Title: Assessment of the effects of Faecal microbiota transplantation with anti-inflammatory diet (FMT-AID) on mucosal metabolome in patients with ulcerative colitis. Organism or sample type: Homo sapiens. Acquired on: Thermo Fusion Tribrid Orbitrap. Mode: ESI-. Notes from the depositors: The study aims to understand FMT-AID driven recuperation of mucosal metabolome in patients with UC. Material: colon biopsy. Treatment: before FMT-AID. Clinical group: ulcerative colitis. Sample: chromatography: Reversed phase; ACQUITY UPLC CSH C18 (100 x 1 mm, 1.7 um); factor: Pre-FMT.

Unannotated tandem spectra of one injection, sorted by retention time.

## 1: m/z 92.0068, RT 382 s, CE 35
50.828 100 | 54.349 91 | 54.361 91 | 76.636 87 | 78.618 76 | 89.265 79

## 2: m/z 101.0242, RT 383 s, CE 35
57.034 100 | 69.945 66 | 83.930 66 | 84.052 72 | 85.903 57

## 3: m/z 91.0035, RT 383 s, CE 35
54.500 100 | 60.252 86 | 63.089 87 | 63.672 90 | 66.253 81 | 86.899 82

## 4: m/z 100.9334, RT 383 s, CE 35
55.961 31 | 68.987 31 | 83.931 38 | 100.933 100

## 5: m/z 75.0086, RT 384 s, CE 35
58.053 6 | 75.008 100

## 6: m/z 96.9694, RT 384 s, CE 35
78.959 90 | 79.957 100

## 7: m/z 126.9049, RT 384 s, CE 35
78.959 20 | 80.974 52 | 94.865 19 | 126.905 100

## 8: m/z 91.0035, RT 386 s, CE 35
55.455 94 | 63.827 100 | 87.139 83

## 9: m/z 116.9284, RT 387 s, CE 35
73.029 6 | 99.925 100 | 116.928 84

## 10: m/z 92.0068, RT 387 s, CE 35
50.604 94 | 58.823 84 | 62.584 100 | 70.765 90

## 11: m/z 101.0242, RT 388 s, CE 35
57.034 99 | 59.000 86 | 76.062 100 | 95.866 88 | 96.951 95

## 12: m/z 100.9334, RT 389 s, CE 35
64.061 26 | 74.011 27 | 83.931 27 | 100.933 100

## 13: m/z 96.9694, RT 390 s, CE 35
78.959 94 | 79.957 100

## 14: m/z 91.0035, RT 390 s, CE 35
65.198 94 | 65.345 92 | 66.846 100 | 88.831 85

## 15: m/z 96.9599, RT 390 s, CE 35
78.959 38 | 79.957 46 | 96.960 100

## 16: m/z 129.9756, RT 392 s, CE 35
61.988 100 | 88.040 8 | 100.933 3

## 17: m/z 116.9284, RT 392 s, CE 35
73.029 6 | 99.925 100 | 116.928 81

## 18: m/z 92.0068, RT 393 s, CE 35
50.495 81 | 53.568 80 | 57.392 94 | 58.594 82 | 83.633 100

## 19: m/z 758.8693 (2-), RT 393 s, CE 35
98.024 4 | 124.040 6 | 127.051 10 | 128.035 100 | 145.098 28 | 167.046 5 | 167.082 3 | 184.072 4 | 184.109 5 | 212.140 20 | 256.130 45 | 257.133 4 | 423.234 3

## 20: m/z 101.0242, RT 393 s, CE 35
57.034 87 | 59.981 59 | 83.931 100 | 95.113 58

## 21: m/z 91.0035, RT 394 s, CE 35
56.296 96 | 80.776 100

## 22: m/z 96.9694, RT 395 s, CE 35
78.959 93 | 79.957 100

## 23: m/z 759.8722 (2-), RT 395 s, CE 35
98.024 4 | 113.072 3 | 124.040 7 | 127.051 11 | 128.035 100 | 129.038 10 | 145.098 26 | 146.101 3 | 167.046 5 | 167.082 5 | 184.072 4 | 184.109 7 | 212.140 18 | 213.144 4 | 256.130 37 | 257.134 10

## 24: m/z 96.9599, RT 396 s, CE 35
78.959 39 | 79.957 44 | 96.960 100

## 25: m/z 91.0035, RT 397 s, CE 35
51.213 87 | 53.666 99 | 55.199 93 | 58.451 100 | 63.043 94 | 87.760 99

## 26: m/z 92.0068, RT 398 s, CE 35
52.678 89 | 52.722 85 | 56.861 93 | 59.021 85 | 60.508 100 | 65.188 90 | 65.756 87 | 66.938 89 | 74.367 87 | 77.909 81

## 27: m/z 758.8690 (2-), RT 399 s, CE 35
98.024 4 | 113.072 3 | 114.056 4 | 124.040 6 | 127.051 11 | 128.035 100 | 129.038 3 | 145.098 25 | 167.046 5 | 167.082 5 | 184.072 4 | 184.109 7 | 212.140 22 | 256.130 49 | 257.134 3

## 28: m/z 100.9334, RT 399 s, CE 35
51.903 29 | 53.015 25 | 100.933 100

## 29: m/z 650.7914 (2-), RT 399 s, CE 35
73.040 16 | 96.009 18 | 97.040 12 | 113.072 16 | 115.051 87 | 127.051 8 | 128.035 100 | 145.061 26 | 145.098 29 | 173.541 9 | 180.103 17 | 181.098 26 | 212.140 22 | 224.140 12 | 241.119 8 | 256.130 47 | 277.167 8 | 339.167 20

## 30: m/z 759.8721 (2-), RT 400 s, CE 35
98.024 3 | 114.056 4 | 124.040 7 | 127.051 10 | 128.035 100 | 129.038 10 | 145.098 24 | 167.046 4 | 167.082 4 | 173.539 8 | 184.072 3 | 184.109 6 | 212.140 18 | 213.144 4 | 256.130 41 | 257.134 9

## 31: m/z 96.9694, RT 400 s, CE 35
78.959 87 | 79.957 100

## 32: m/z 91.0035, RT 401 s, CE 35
53.027 100 | 62.910 93 | 70.914 88 | 85.020 89

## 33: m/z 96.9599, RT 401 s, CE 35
78.959 36 | 79.957 49 | 96.960 100

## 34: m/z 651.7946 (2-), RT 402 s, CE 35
73.040 19 | 96.009 17 | 113.072 21 | 115.051 88 | 116.054 8 | 127.051 9 | 128.035 100 | 129.038 11 | 145.062 24 | 145.098 25 | 173.537 13 | 180.103 15 | 181.098 26 | 212.140 19 | 224.140 9 | 256.130 35 | 257.134 12 | 339.167 16

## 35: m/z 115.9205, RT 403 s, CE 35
57.942 4 | 89.866 5 | 97.931 7 | 98.024 6 | 99.925 100 | 115.920 82

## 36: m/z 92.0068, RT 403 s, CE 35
50.827 100 | 50.955 84 | 56.668 88 | 56.747 85 | 60.409 83 | 67.636 92 | 72.394 85 | 77.390 88 | 85.532 84

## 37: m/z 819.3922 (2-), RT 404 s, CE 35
124.040 3 | 127.051 11 | 128.035 100 | 129.038 5 | 145.098 31 | 167.046 5 | 173.542 3 | 184.073 6 | 212.140 34 | 213.144 4 | 256.130 59 | 257.134 8

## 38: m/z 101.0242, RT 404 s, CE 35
82.941 40 | 83.931 100 | 101.024 61

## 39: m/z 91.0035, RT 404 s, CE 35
51.558 90 | 56.669 99 | 67.545 98 | 76.769 99 | 77.890 79 | 78.904 90 | 83.522 100 | 88.409 94 | 89.498 92

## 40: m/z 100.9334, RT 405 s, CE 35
57.034 40 | 58.967 29 | 83.931 32 | 100.933 100

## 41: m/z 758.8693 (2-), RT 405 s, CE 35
82.030 4 | 114.056 4 | 116.035 3 | 117.037 3 | 124.040 7 | 127.051 12 | 128.035 100 | 140.627 3 | 145.098 25 | 167.046 5 | 167.083 7 | 173.539 99 | 184.109 5 | 212.140 19 | 256.130 36 | 526.253 4 | 636.303 4 | 1025.416 3

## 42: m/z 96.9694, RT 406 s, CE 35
78.959 77 | 79.957 100

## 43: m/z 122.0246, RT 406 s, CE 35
61.988 65 | 66.035 73 | 92.026 66 | 94.030 100 | 122.025 86

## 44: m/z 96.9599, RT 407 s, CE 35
78.959 40 | 79.957 45 | 96.960 100

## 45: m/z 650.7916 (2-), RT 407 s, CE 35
73.040 16 | 78.959 15 | 96.009 12 | 96.969 15 | 97.040 9 | 113.072 18 | 115.051 66 | 127.051 12 | 128.035 100 | 134.047 11 | 145.062 20 | 145.098 27 | 173.537 93 | 180.103 13 | 181.098 16 | 212.140 22 | 256.130 43 | 339.166 17

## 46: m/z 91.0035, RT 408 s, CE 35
58.488 95 | 76.816 100 | 78.241 82 | 79.364 87

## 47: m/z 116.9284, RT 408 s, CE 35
73.029 7 | 99.925 100 | 116.928 82

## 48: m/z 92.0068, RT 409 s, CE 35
56.626 93 | 58.203 95 | 59.191 96 | 65.931 94 | 67.551 90 | 71.197 100 | 85.432 92

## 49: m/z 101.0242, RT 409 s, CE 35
57.034 100 | 101.024 68

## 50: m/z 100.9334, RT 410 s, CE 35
53.281 29 | 55.755 25 | 57.034 41 | 57.734 38 | 58.615 27 | 63.670 27 | 67.161 26 | 88.410 29 | 100.933 100

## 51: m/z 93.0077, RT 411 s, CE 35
57.327 87 | 60.000 90 | 86.066 100

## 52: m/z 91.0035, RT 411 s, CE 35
67.519 84 | 71.073 100 | 82.229 90

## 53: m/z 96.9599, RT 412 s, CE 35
78.959 42 | 79.957 49 | 96.960 100

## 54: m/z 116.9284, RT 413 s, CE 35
73.029 6 | 99.925 100 | 116.928 85

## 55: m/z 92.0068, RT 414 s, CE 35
52.563 93 | 54.495 78 | 68.433 84 | 72.317 79 | 73.163 100 | 90.324 96

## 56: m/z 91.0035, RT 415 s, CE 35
57.199 100 | 71.027 94

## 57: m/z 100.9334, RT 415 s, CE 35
83.930 38 | 84.882 30 | 100.933 100

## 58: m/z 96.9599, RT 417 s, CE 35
78.959 40 | 79.957 47 | 96.960 100

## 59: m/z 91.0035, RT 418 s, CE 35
64.226 90 | 66.743 79 | 71.369 82 | 71.929 100 | 72.611 87 | 88.125 85 | 88.324 78

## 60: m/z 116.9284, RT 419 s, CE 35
73.029 6 | 99.925 100 | 116.928 83

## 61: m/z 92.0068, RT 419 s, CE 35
50.936 87 | 54.549 96 | 56.152 100 | 70.485 87 | 73.820 95 | 84.575 87 | 87.118 87 | 87.842 93 | 87.923 81 | 88.565 92

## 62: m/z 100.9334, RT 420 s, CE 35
53.403 27 | 55.545 26 | 58.147 28 | 59.082 30 | 63.722 27 | 72.569 29 | 80.283 27 | 83.464 28 | 98.760 25 | 100.933 100

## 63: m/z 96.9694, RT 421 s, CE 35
78.959 91 | 79.957 100 | 91.982 3

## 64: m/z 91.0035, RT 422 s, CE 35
78.619 98 | 85.629 100

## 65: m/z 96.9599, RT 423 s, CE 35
78.959 39 | 79.170 2 | 79.957 50 | 96.960 100

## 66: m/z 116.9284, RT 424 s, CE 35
73.029 6 | 99.925 100 | 116.928 83

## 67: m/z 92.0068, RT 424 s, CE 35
55.298 82 | 58.934 97 | 62.152 86 | 63.240 98 | 64.951 95 | 73.606 92 | 77.379 80 | 77.878 100 | 84.256 83 | 84.346 96 | 86.168 100 | 90.412 86

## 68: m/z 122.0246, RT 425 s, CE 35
61.988 47 | 66.035 55 | 74.038 33 | 92.026 52 | 94.030 100 | 122.024 66

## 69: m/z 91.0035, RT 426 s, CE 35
57.091 76 | 72.854 95 | 77.397 100

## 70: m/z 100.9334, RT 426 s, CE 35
57.034 44 | 64.019 21 | 83.931 25 | 97.946 21 | 100.933 100

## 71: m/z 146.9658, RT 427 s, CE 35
61.988 100 | 102.932 3

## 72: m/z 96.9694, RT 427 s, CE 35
78.959 92 | 79.957 100

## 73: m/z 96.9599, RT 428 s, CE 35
54.353 1 | 78.959 39 | 79.957 41 | 96.960 100

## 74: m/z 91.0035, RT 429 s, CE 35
50.533 81 | 53.560 92 | 59.108 77 | 61.470 86 | 67.674 89 | 75.911 80 | 76.743 80 | 82.050 84 | 88.560 100
